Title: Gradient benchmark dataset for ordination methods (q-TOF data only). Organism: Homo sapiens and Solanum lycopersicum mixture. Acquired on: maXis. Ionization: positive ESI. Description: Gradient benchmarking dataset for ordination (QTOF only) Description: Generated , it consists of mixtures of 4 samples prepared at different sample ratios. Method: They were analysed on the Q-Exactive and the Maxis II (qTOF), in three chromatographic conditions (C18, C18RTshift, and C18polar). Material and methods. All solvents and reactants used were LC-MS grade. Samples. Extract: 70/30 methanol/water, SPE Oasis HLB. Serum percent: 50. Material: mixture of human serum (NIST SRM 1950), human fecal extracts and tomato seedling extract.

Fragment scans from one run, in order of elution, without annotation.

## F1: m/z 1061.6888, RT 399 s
[542.323 10000]
[520.343 7002]
[544.341 6216]
[104.108 4399]
[483.251 4185]
[184.075 3535]
[543.327 2803]
[521.346 1517]
[545.345 1415]
[484.254 1091]
[534.357 544]
[502.330 507]
[526.330 399]
[105.111 280]
[623.438 215]
[485.256 206]
[535.362 200]

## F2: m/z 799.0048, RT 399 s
[104.108 10000]
[483.249 4158]
[184.076 2300]
[542.327 2273]
[520.345 1885]
[502.331 1354]
[484.255 1063]
[337.273 750]
[473.202 693]
[543.320 656]
[509.787 518]
[503.321 477]
[483.185 420]
[105.109 413]
[579.184 404]
[338.280 384]
[86.097 368]
[539.313 368]
[558.285 361]
[198.094 352]
[474.215 302]
[544.323 300]
[186.075 284]
[185.081 261]
[241.104 257]
[146.984 241]
[502.288 241]
[443.254 227]

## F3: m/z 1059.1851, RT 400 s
[542.323 10000]
[520.341 7363]
[104.108 6533]
[544.341 6499]
[483.249 4863]
[184.075 4719]
[543.328 1959]
[484.252 1008]
[566.319 826]
[534.355 547]
[521.341 540]
[502.327 516]
[526.333 437]
[507.249 422]
[545.345 304]
[105.109 282]
[567.318 236]
[198.088 205]

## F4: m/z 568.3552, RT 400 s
[184.075 10000]
[507.248 2456]
[104.108 2131]
[508.253 927]
[146.983 578]
[185.079 538]
[125.001 429]
[86.098 294]
[550.329 233]

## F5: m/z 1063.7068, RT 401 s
[520.340 10000]
[544.341 8521]
[184.075 5728]
[104.109 3794]
[545.345 2434]
[521.344 2223]
[542.323 1389]
[502.332 717]
[483.247 616]
[526.337 578]
[566.327 537]
[522.352 464]
[546.342 448]
[105.111 323]
[185.078 311]
[507.254 303]
[543.328 289]
[258.116 236]
[567.329 236]
[534.358 213]

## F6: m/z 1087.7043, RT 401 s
[544.342 10000]
[184.075 4646]
[545.346 3137]
[104.108 2095]
[566.318 1008]
[546.348 756]
[542.325 740]
[520.342 724]
[526.331 617]
[507.250 574]
[567.331 509]
[568.338 456]
[185.077 356]
[483.253 316]
[543.330 242]
[521.350 215]
[527.332 207]

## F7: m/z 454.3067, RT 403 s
[313.275 10000]
[155.013 1547]
[314.279 1539]
[257.251 1152]
[98.985 1144]
[239.239 643]
[282.281 514]
[109.102 497]
[95.087 302]
[258.252 253]
[123.121 219]
[315.285 213]

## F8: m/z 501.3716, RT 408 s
[499.377 10000]
[337.270 3476]
[184.078 3337]
[483.342 2084]
[186.081 1925]
[185.080 1645]
[313.278 1439]
[184.039 1205]
[335.251 1168]
[484.341 1140]
[314.286 1131]
[121.107 1074]
[338.274 907]
[186.058 897]
[461.198 878]
[130.065 832]
[187.081 822]
[313.196 794]
[499.431 794]
[149.099 776]
[215.146 776]
[456.257 766]
[498.395 766]
[240.099 757]

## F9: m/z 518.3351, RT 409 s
[184.075 10000]
[313.276 4512]
[146.983 3159]
[459.249 2123]
[104.108 1628]
[314.280 865]
[125.000 574]
[460.254 482]
[185.077 439]
[239.240 393]
[240.103 363]
[502.331 280]

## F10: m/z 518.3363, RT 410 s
[313.275 10000]
[184.075 9629]
[146.983 7607]
[459.248 4189]
[314.277 1613]
[104.107 1418]
[460.251 988]
[240.102 721]
[257.249 669]
[185.078 558]
[86.099 502]
[125.002 497]
[502.329 466]
[313.224 388]
[239.242 322]
[335.253 214]
[337.271 209]
[461.256 206]
[95.086 205]

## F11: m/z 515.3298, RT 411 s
[313.275 10000]
[146.983 8545]
[459.249 3169]
[240.099 2047]
[184.076 1580]
[104.106 1204]
[257.245 1013]
[216.978 853]
[86.100 754]
[364.030 708]
[335.256 665]
[314.276 613]
[181.026 560]
[515.335 514]
[513.357 474]
[241.097 428]
[478.261 348]
[455.316 342]
[239.238 333]
[297.128 326]
[109.106 311]
[449.194 311]
[176.996 305]
[460.261 296]
[124.997 293]
[87.094 274]
[97.106 274]
[221.230 274]

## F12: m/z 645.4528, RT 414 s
[203.053 10000]
[465.370 3369]
[466.382 1094]
[622.030 480]
[204.056 393]
[467.377 244]

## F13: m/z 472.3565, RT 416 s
[255.211 10000]
[412.321 8784]
[365.280 2744]
[165.091 2612]
[394.311 2374]
[413.326 1837]
[454.326 1796]
[256.214 1379]
[161.132 1338]
[147.116 1088]
[161.100 984]
[187.147 953]
[149.136 922]
[133.100 916]
[177.165 833]
[201.165 833]
[137.097 823]
[149.097 807]
[455.340 755]
[95.084 739]
[163.150 692]
[159.114 682]
[339.274 671]
[179.108 656]
[215.143 620]
[147.082 614]
[121.105 609]
[395.311 604]

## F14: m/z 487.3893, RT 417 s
[275.151 10000]
[313.271 5012]
[276.152 4106]
[293.161 3022]
[139.077 2872]
[437.196 2620]
[485.324 2494]
[239.136 2393]
[294.162 2393]
[165.095 2317]
[266.157 2317]
[314.277 2291]
[195.049 2216]
[244.958 2090]
[155.009 2015]
[319.227 1939]

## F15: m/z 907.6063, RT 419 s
[313.273 10000]
[454.292 7661]
[436.281 2656]
[314.277 1862]
[455.296 1627]
[393.238 982]
[282.279 817]
[216.064 810]
[437.287 615]
[198.053 248]
[315.281 229]

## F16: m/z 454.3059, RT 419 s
[313.273 10000]
[314.276 1937]
[282.279 1823]
[283.282 347]
[239.238 330]
[155.011 326]

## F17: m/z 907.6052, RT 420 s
[313.274 10000]
[454.291 6914]
[436.281 2549]
[314.277 2015]
[455.294 1823]
[393.239 922]
[282.279 664]
[216.064 578]
[437.285 547]
[394.241 226]
[456.298 216]

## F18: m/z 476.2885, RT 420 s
[433.231 10000]
[313.273 6772]
[165.092 2678]
[195.006 2360]
[434.237 1831]
[308.944 1331]
[449.194 1326]
[415.225 1213]
[228.977 1127]
[314.280 1102]
[120.968 668]
[246.989 623]
[467.210 570]
[326.956 564]
[190.962 528]
[353.262 511]
[270.929 474]
[176.994 438]
[146.000 409]
[435.234 409]
[364.968 394]
[431.190 385]
[346.962 369]
[239.241 368]
[149.096 331]
[416.228 327]
[136.933 321]
[468.205 317]

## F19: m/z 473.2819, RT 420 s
[433.232 10000]
[313.274 7168]
[449.195 4880]
[308.946 3738]
[228.981 3064]
[190.965 2152]
[364.970 1785]
[415.221 1785]
[255.211 1727]
[467.205 1625]
[195.005 1562]
[246.989 1432]
[165.091 1312]
[450.201 1295]
[412.318 1248]
[326.957 1157]
[431.181 972]
[172.952 724]
[314.276 706]
[270.928 677]
[346.957 677]
[434.227 636]
[145.997 634]
[176.994 607]
[290.939 605]
[365.282 602]
[393.176 590]
[394.306 562]

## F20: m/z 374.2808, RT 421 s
[123.045 10000]
[163.077 2761]
[149.059 1388]
[124.048 1356]
[137.060 1019]
[301.178 596]
[133.066 542]
[107.051 536]
[145.064 488]
[252.227 427]
[177.094 401]
[157.065 393]
[159.082 367]
[175.072 349]
[95.085 337]
[131.049 310]
[164.079 292]
[135.081 288]
[189.095 280]
[179.150 276]
[163.042 274]
[98.062 260]
[152.107 258]
[162.135 244]
[107.086 238]
[121.099 230]
[302.181 228]
[173.129 220]

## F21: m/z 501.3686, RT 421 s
[337.271 10000]
[104.109 5297]
[499.346 5060]
[203.067 5034]
[499.380 3670]
[498.346 2018]
[483.329 1766]
[313.272 1312]
[132.102 1249]
[437.198 1236]
[338.271 1123]
[459.338 1060]
[340.208 1022]
[135.085 1009]
[207.107 1009]
[185.997 984]
[238.262 984]

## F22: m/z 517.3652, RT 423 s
[459.246 10000]
[184.074 8130]
[104.107 2558]
[146.982 2470]
[313.272 2143]
[515.366 1803]
[460.249 1727]
[515.321 1036]
[156.139 913]
[145.047 849]
[314.277 779]
[487.273 773]
[318.032 661]
[416.234 603]
[286.024 597]
[488.269 597]
[91.054 580]
[105.117 574]
[148.118 568]
[415.223 527]
[257.880 515]
[111.084 509]
[161.131 503]
[176.993 486]
[213.125 486]
[241.158 486]
[499.339 480]
[195.007 474]

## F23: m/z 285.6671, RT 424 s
[184.074 10000]
[216.980 7129]
[190.964 5840]
[104.106 3767]
[228.979 3635]
[198.967 2303]
[172.953 1930]
[112.992 1755]
[125.001 1737]
[162.948 1458]
[136.932 1313]
[131.004 903]
[118.916 891]
[154.942 822]
[240.028 791]
[180.956 772]
[210.965 766]
[149.008 741]
[172.925 735]
[246.987 673]
[205.948 616]
[135.091 554]
[109.103 517]
[214.966 492]

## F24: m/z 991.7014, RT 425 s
[496.339 10000]
[497.342 2484]
[184.074 1876]
[104.108 856]
[478.328 510]
[498.345 363]

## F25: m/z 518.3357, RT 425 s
[459.247 10000]
[104.108 3054]
[313.274 2418]
[460.250 2157]
[146.982 1952]
[314.277 499]
[461.251 335]
[478.328 318]
[184.073 316]
[415.220 294]
[86.097 293]
[216.980 257]

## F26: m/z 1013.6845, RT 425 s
[518.319 10000]
[459.246 3638]
[104.108 2988]
[519.323 2461]
[460.250 767]
[496.338 520]
[520.327 432]
[510.353 320]
[515.312 242]
[105.111 210]

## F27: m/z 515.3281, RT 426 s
[459.246 10000]
[104.107 5176]
[313.273 3464]
[146.982 1812]
[478.327 1180]
[216.981 795]
[460.251 793]
[184.074 706]
[240.101 362]
[105.111 359]
[314.278 358]
[449.198 334]
[478.265 312]
[415.221 308]
[198.968 278]
[334.957 271]
[86.097 269]
[479.328 269]
[254.996 234]
[162.947 217]

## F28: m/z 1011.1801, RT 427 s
[518.320 10000]
[459.247 4304]
[104.108 3989]
[519.323 1985]
[460.250 649]
[496.338 635]
[510.354 452]
[478.331 220]
[184.074 214]
[515.315 206]
[520.326 206]
[497.343 203]

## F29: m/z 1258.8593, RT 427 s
[104.108 10000]
[518.320 6606]
[496.338 5259]
[519.319 2092]
[459.246 2029]
[510.356 1594]
[497.338 1144]
[1013.651 1039]
[184.075 986]
[1014.660 889]
[478.321 602]
[1011.655 584]
[511.357 562]
[926.521 516]
[1044.592 503]
[498.348 498]
[1010.649 494]
[1011.157 481]
[155.073 474]
[991.669 400]
[515.309 378]
[460.259 367]
[927.508 362]
[1045.594 351]
[762.980 349]
[520.322 318]
[599.434 303]
[141.055 294]

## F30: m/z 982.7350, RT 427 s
[518.321 10000]
[496.339 5068]
[459.248 3601]
[104.108 3088]
[184.074 2615]
[519.324 2612]
[497.345 1337]
[460.250 905]
[478.328 547]
[498.350 279]
[520.325 246]

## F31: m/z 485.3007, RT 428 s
[313.273 10000]
[314.277 1611]
[155.011 1497]
[98.985 618]
[184.074 509]
[173.022 473]
[95.085 266]
[257.244 215]

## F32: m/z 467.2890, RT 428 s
[149.096 10000]
[189.127 7305]
[313.275 2861]
[155.012 2299]
[175.113 1733]
[203.146 1444]
[150.100 1414]
[190.132 1248]
[174.104 610]
[163.114 550]
[411.363 486]
[133.102 456]
[95.087 426]
[109.105 402]
[314.281 368]
[93.064 356]
[121.101 353]
[84.083 344]
[258.249 341]
[137.066 329]
[367.328 329]
[98.985 326]
[191.110 320]
[298.173 284]
[191.132 281]
[110.109 275]
[176.117 272]
[119.088 254]

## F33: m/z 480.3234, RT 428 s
[339.287 10000]
[165.092 6558]
[340.291 2720]
[166.096 1175]
[97.100 873]
[308.295 861]
[135.118 791]
[265.254 681]
[109.104 599]
[111.118 454]
[184.072 454]
[149.135 424]
[309.299 410]
[83.087 403]
[137.098 398]
[121.100 384]
[341.292 384]
[247.241 379]
[191.175 374]
[198.054 332]
[97.068 316]
[177.159 302]
[203.107 302]
[139.115 288]
[93.068 260]
[137.135 260]
[261.258 257]
[205.127 250]

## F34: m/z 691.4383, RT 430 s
[257.151 10000]
[357.201 6284]
[258.159 1443]
[358.209 1443]
[104.107 667]
[275.162 547]
[540.014 434]
[123.042 407]
[218.162 329]
[175.147 324]
[184.072 310]
[275.115 297]
[259.168 256]
[121.103 254]
[354.203 251]
[217.162 235]
[359.201 232]
[414.469 216]
[353.149 213]
[622.021 213]

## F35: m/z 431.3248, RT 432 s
[145.062 10000]
[149.096 4084]
[280.265 3105]
[106.052 2693]
[189.130 2114]
[116.036 1377]
[251.235 1321]
[233.224 1307]
[163.072 1172]
[121.101 751]
[281.263 683]
[298.268 615]
[271.205 568]
[175.114 557]
[135.120 527]
[191.179 525]
[395.295 525]
[146.065 480]
[123.120 453]
[252.247 431]
[150.097 428]
[308.261 399]
[111.115 394]
[163.147 394]
[109.098 392]
[196.173 383]
[149.129 376]
[165.097 376]

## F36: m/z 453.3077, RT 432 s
[366.265 10000]
[128.034 4776]
[435.277 3755]
[313.272 2382]
[191.181 1682]
[367.254 1671]
[315.187 1434]
[397.311 1374]
[169.031 1327]
[409.305 1256]
[159.120 1232]
[95.051 1197]
[205.158 1066]
[451.329 1031]
[247.001 1007]
[197.132 960]
[391.296 960]
[318.105 948]
[185.124 913]

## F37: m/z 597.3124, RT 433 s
[201.056 10000]
[286.144 8594]
[227.070 5527]
[312.160 2139]
[287.149 2059]
[169.065 1205]
[202.059 1046]
[135.045 901]
[112.074 871]
[199.080 692]
[227.035 583]
[228.070 583]
[141.070 560]
[184.075 540]
[200.077 467]
[197.062 453]
[150.082 434]
[595.364 434]
[161.064 410]
[113.079 401]
[314.070 394]
[540.017 394]
[313.169 384]
[109.103 378]
[143.053 344]
[104.109 331]
[310.075 324]
[235.126 321]

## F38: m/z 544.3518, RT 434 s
[184.074 10000]
[146.983 2832]
[339.289 2786]
[104.109 1765]
[485.262 1155]
[124.999 644]
[340.291 428]
[86.096 336]
[486.264 280]
[240.098 247]
[528.344 203]

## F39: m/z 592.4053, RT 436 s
[217.131 10000]
[199.120 3311]
[320.139 1646]
[303.108 1138]
[200.104 1132]
[218.131 1072]
[157.099 1000]
[115.090 965]
[112.089 944]
[154.100 718]
[261.096 625]
[182.093 607]
[240.095 573]
[139.088 545]
[286.146 528]
[308.125 493]
[242.161 468]
[339.227 434]
[513.283 427]
[301.121 413]
[183.098 406]
[137.137 382]
[243.103 375]
[534.348 368]
[140.071 326]
[405.187 323]
[158.084 319]
[184.075 319]

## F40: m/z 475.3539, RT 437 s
[165.092 10000]
[205.126 2954]
[149.132 1533]
[203.148 1223]
[175.149 981]
[177.093 944]
[137.092 887]
[188.159 863]
[119.087 801]
[123.114 782]
[203.104 782]
[109.107 764]
[161.132 732]
[472.365 707]
[107.086 677]
[191.102 664]
[147.115 633]
[205.159 602]
[190.100 596]
[185.132 534]
[193.174 534]
[93.067 528]
[86.098 522]
[187.115 522]
[151.147 515]
[231.139 503]
[121.102 490]
[164.087 484]

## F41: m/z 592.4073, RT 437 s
[217.130 10000]
[320.141 1931]
[199.120 1858]
[218.132 1405]
[182.095 1343]
[157.098 956]
[158.083 862]
[261.094 714]
[286.153 565]
[115.084 556]
[200.104 524]
[137.133 478]
[217.084 371]
[321.144 359]
[345.193 353]
[273.145 348]
[140.082 302]
[175.125 282]
[299.141 280]
[130.099 270]
[171.128 257]
[95.085 251]
[357.229 247]
[81.069 236]
[219.077 223]
[133.103 204]
[243.085 204]
[262.110 203]

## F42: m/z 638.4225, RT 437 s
[134.061 10000]
[152.071 5820]
[205.159 1294]
[135.065 732]
[635.409 703]
[602.018 670]
[636.396 529]
[147.118 453]
[423.316 424]
[153.076 381]
[469.321 378]
[415.288 328]
[213.127 319]
[147.044 315]
[218.163 282]
[383.202 279]
[199.148 276]
[339.226 273]
[635.339 263]
[180.085 259]
[288.213 256]
[309.170 256]
[220.083 253]

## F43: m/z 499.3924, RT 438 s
[184.074 10000]
[104.110 1451]
[185.078 1085]
[337.272 934]
[469.368 756]
[415.315 524]
[497.347 418]
[125.002 393]
[496.338 393]
[459.242 333]
[339.286 250]
[258.111 212]

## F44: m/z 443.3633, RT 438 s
[165.092 10000]
[163.148 1412]
[205.128 1351]
[121.102 1213]
[187.147 1183]
[149.132 1153]
[151.078 1110]
[137.098 972]
[119.088 959]
[105.071 930]
[203.180 845]
[95.086 815]
[161.133 790]
[231.166 790]
[425.339 773]
[175.132 700]
[177.163 688]
[217.202 688]
[93.072 682]
[136.123 658]
[339.222 652]
[175.153 622]
[147.126 591]
[221.164 573]
[123.087 543]
[259.254 537]
[81.074 525]
[175.108 519]

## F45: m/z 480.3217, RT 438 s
[339.288 10000]
[165.091 7417]
[340.292 2487]
[308.293 2172]
[166.096 1444]
[205.122 663]
[95.086 536]
[265.253 514]
[341.291 474]
[135.116 445]
[309.299 415]
[109.100 406]
[137.098 403]
[155.011 363]
[149.131 323]
[97.103 310]
[98.984 282]
[121.098 273]
[247.242 255]
[165.052 254]
[177.165 250]
[107.085 238]
[164.082 210]
[198.050 209]

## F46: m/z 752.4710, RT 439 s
[308.091 10000]
[179.049 4192]
[165.091 2277]
[233.061 1797]
[162.020 1605]
[309.095 1299]
[427.358 905]
[310.090 474]
[130.051 433]
[205.123 424]
[166.097 420]
[180.053 392]
[245.060 296]
[181.046 225]
[426.350 219]
[290.079 217]

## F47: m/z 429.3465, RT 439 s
[191.107 10000]
[177.091 9644]
[151.075 7261]
[205.123 3362]
[192.112 2556]
[189.128 2324]
[152.082 1073]
[176.085 1066]
[206.129 984]
[190.100 909]
[255.208 854]
[178.095 827]
[149.095 820]
[163.117 724]
[105.071 711]
[159.088 690]
[145.096 684]
[289.222 684]
[271.087 635]
[427.359 629]
[227.150 608]
[220.146 595]
[163.071 588]
[335.217 561]
[189.019 554]
[273.230 540]
[411.083 526]

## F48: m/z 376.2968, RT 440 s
[123.045 10000]
[163.077 2052]
[149.061 1367]
[303.195 1044]
[107.049 1003]
[145.063 619]
[147.081 506]
[137.060 504]
[124.048 423]
[95.087 387]
[304.200 385]
[177.090 376]
[173.099 330]
[147.117 323]
[133.063 315]
[131.050 312]
[151.075 304]
[109.102 300]
[159.079 266]
[161.092 266]
[266.247 259]
[133.106 244]
[183.085 230]
[157.069 221]
[161.062 221]
[149.139 215]
[187.115 215]
[135.111 208]

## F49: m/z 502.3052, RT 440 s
[459.247 10000]
[339.290 4676]
[337.271 3654]
[441.236 3038]
[195.001 2564]
[460.247 2430]
[500.341 1747]
[499.370 1742]
[500.377 1407]
[264.270 1109]
[120.966 998]
[379.286 992]
[475.213 986]
[338.282 969]
[340.293 907]
[202.015 846]
[131.086 749]
[461.257 682]
[442.240 664]
[283.279 621]
[457.204 621]
[499.324 591]
[123.114 566]
[176.994 560]
[255.156 542]
[470.369 524]
[132.017 518]
[112.054 511]

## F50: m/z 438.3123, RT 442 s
[266.284 10000]
[267.286 2083]
[284.294 1862]
[364.266 398]
[98.984 395]
[420.285 338]
[285.300 334]
[155.011 316]

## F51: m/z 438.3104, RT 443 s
[266.284 10000]
[284.294 2009]
[267.289 1903]
[364.259 436]
[285.299 434]
[155.012 348]
[420.290 259]
